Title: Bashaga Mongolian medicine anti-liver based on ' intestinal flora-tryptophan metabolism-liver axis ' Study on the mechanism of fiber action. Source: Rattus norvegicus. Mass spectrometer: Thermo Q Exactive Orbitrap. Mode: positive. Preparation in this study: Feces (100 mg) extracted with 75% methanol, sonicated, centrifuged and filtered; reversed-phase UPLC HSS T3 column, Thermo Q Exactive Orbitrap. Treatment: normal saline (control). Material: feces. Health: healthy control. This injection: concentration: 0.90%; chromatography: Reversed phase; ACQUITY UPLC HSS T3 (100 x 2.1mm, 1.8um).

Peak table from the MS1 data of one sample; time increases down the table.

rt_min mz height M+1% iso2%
5.84 261.1851 1.2e5 - -
5.84 317.2103 1.1e5 - -
5.88 375.2898 1.3e6 32 -
5.88 716.3699 8.0e5 32 -
5.88 339.2685 6.8e5 29 -
5.88 256.3000 6.8e5 - -
5.88 485.2887 5.8e5 29 -
5.88 410.2175 3.8e5 - -
5.88 112.5201 3.2e5 - -
5.88 429.3366 1.7e5 - -
5.88 401.2323 1.7e5 - -
5.88 426.4058 1.7e5 - -
5.88 531.3300 1.5e5 - -
5.88 476.2776 1.4e5 - -
5.88 329.0051 1.2e5 - -
5.88 327.0084 1.2e5 - -
5.88 412.2544 1.2e5 - -
5.88 251.2007 1.1e5 - -
5.92 448.2438 5.8e5 - -
5.92 408.2512 5.2e5 - -
5.92 528.3172 4.3e5 31 -
5.92 285.2425 4.0e5 - -
5.92 721.3249 3.9e5 38 -
5.92 804.4583 3.6e5 - -
5.92 453.3365 2.8e5 - -
5.92 397.3111 2.3e5 42 -
5.92 121.0236 2.0e5 - -
5.92 809.4136 2.0e5 - -
5.95 418.3319 1.0e6 30 -
5.95 459.3478 4.3e5 39 -
5.95 261.1488 3.2e5 - -
5.95 573.3178 2.2e5 - -
5.95 307.2269 2.2e5 - -
5.99 487.3420 2.2e5 - -
5.99 270.2792 1.2e5 - -
6.02 413.2666 5.7e5 - -
6.02 439.3570 5.0e5 24 -
6.02 438.2617 5.0e5 27 -
6.02 309.2578 4.9e5 - -
6.02 407.3022 4.1e5 - -
